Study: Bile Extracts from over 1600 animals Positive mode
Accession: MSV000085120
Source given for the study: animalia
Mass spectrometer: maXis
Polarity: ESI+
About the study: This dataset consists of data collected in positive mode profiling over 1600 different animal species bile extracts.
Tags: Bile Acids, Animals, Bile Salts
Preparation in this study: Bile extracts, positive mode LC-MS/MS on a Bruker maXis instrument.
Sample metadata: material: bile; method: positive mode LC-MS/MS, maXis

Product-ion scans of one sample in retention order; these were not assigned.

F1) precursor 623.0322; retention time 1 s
strong (>30%): 540.006 623.031 477.988
medium (5-30%): 558.018 475.994 393.969 455.986 413.975 415.970 541.011 331.953 351.955 457.979 353.954 289.942
weak (<5%): 125.994 333.949 287.943

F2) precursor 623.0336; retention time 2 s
strong (>30%): 540.007 623.032 477.988 558.016
medium (5-30%): 475.992 393.971 455.990 413.979 415.972 541.008 331.953 351.959 457.986 353.952 289.945 287.948 290.928 329.956

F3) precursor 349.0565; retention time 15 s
strong (>30%): 221.018
medium (5-30%): 280.091 104.110 198.972 222.022
weak (<5%): 214.005

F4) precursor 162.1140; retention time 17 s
strong (>30%): 102.094 162.114 103.044
medium (5-30%): 103.091 104.045 103.013
weak (<5%): 102.972 131.040 105.045 116.053

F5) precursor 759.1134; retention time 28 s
strong (>30%): 622.026 121.068
medium (5-30%): 280.095 623.030 140.065 122.070 540.009 361.143 140.083 622.980 136.050 621.877
weak (<5%): 215.129 430.098 351.140 167.051 622.943 122.036

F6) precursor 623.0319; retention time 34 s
strong (>30%): 540.005 623.031 477.988 558.018
medium (5-30%): 475.992 393.970 415.971 455.988 413.976 331.953 541.010 351.959 289.942 457.986 290.928 353.951 373.963
weak (<5%): 287.946

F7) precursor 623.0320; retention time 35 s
strong (>30%): 540.004 623.034 477.991
medium (5-30%): 558.018 475.995 393.971 455.987 415.971 413.977 541.014 331.953 351.956 289.940 457.978 353.958 478.985 373.965
weak (<5%): 291.942

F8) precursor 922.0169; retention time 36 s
strong (>30%): 922.014
weak (<5%): 280.093 258.119 677.977 242.109 790.003 218.020 280.063 644.024 174.998 366.277

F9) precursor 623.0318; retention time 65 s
strong (>30%): 540.006 623.032 477.989 558.017
medium (5-30%): 393.969 475.992 455.986 413.977 415.970 541.006 331.954 351.958 457.983 289.942 269.937 353.958 373.968 287.948

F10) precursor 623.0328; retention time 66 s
strong (>30%): 540.005 623.030 477.989 558.017
medium (5-30%): 393.971 475.994 455.987 413.976 331.953 415.973 541.010 351.962 289.943 457.983 353.956 395.968 125.993 559.016

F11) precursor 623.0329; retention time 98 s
strong (>30%): 540.007 623.033 477.986
medium (5-30%): 558.016 475.995 393.968 455.986 413.975 415.972 541.007 331.954 351.960 457.982 289.944 353.952 373.967
weak (<5%): 478.980 290.930

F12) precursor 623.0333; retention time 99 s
strong (>30%): 540.006 623.032 477.989 558.017
medium (5-30%): 475.994 393.969 455.987 415.974 413.978 541.005 331.955 351.962 457.985 289.942 290.925
weak (<5%): 329.958 269.936 352.942

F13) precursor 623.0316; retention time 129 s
strong (>30%): 540.006 623.030 477.990 558.016
medium (5-30%): 475.991 455.984 393.967 413.975 415.971 331.953 541.005 351.960 289.945 457.984 353.955 559.022 269.940
weak (<5%): 329.958

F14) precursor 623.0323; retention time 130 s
strong (>30%): 540.006 623.031 477.987 558.016
medium (5-30%): 393.968 475.993 455.986 413.975 415.973 541.008 331.951 457.981 333.951 289.946 351.957 478.986 373.962
weak (<5%): 329.961

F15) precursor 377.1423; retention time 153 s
strong (>30%): 377.141 319.138 319.108
medium (5-30%): 261.117 320.118 349.076 177.034 186.139 331.121 105.036
weak (<5%): 177.064

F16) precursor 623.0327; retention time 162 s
strong (>30%): 540.007 623.031 477.990 558.017
medium (5-30%): 475.995 393.968 455.987 415.973 413.974 331.950 541.007 351.958 289.942 457.977 290.928 291.937 478.988 329.960

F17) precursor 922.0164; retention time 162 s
strong (>30%): 922.016 301.077
weak (<5%): 301.031 302.069 303.061 790.002 226.026 677.980 630.968 791.013 363.174 456.095 643.999 789.278 201.125 301.150 598.984

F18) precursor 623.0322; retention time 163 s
strong (>30%): 623.033 540.006 477.989 558.015
medium (5-30%): 455.984 475.992 393.970 415.973 331.956 541.006 413.977 351.959 457.985 478.988 353.954
weak (<5%): 395.963 373.964 291.941

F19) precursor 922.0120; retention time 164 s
strong (>30%): 922.013
medium (5-30%): 301.079
weak (<5%): 789.997 565.965 554.490 559.707 622.014 155.115 453.943 135.001 677.994

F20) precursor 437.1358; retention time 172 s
strong (>30%): 437.136 379.123 221.074
medium (5-30%): 251.086 393.136 239.084 195.059 321.128 181.044 380.109 337.199 339.183 207.052 380.134 228.080 379.079 265.099 229.074

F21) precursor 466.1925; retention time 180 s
strong (>30%): 407.188
medium (5-30%): 408.190 349.187 449.235 409.200
weak (<5%): 350.160

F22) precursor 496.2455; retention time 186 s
strong (>30%): 496.240 437.234
medium (5-30%): 155.082 114.060 215.136 438.248 250.143 432.099 287.114 159.077 299.114 247.131 255.090 269.986 192.012 98.030 296.173 132.039

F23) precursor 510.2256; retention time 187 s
strong (>30%): 451.215 510.225
medium (5-30%): 393.208 452.221 340.260 451.102
weak (<5%): 394.207 463.212 452.165 453.194 136.079

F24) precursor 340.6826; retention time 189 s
strong (>30%): 207.114 120.083
medium (5-30%): 162.095 171.115 248.158 147.114 181.097 199.105 175.112 208.109 230.153 144.083 130.086 129.100 173.128 331.187 121.092 163.099

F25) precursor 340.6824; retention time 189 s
strong (>30%): 207.112 120.083
medium (5-30%): 248.159 162.093 208.115 181.099 129.103 147.115 230.150 144.084 130.090 199.111 171.113 110.075 282.142
weak (<5%): 121.087 173.129 204.137

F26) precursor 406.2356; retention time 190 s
strong (>30%): 185.167 199.109
medium (5-30%): 245.111 213.160 373.217 300.163 287.134 373.188 195.117 337.200 181.095 186.168 388.181 175.122 226.126 183.148 304.137 295.146

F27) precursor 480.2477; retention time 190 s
strong (>30%): 187.107 399.222
medium (5-30%): 215.107 142.089 400.226 300.161 302.172 136.078 129.110 380.235 399.157 138.063 219.074 209.124 215.076 201.128 170.083 401.164

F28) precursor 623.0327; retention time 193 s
strong (>30%): 540.006 623.034 558.017 477.989
medium (5-30%): 393.971 475.994 455.988 413.974 331.955 541.010 415.969 351.961 289.945 457.984 478.978 373.964 311.947 287.947

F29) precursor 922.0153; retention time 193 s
strong (>30%): 922.017
weak (<5%): 677.981 789.984 302.087 173.189 101.108 565.935 347.223 288.194 317.127 640.225 326.171 217.132 500.807

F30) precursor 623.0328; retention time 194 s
strong (>30%): 540.007 623.033 477.990 558.018
medium (5-30%): 475.993 393.968 455.985 415.972 413.974 541.006 331.953 351.959 289.946 457.984 287.951 353.953 478.987
weak (<5%): 291.941
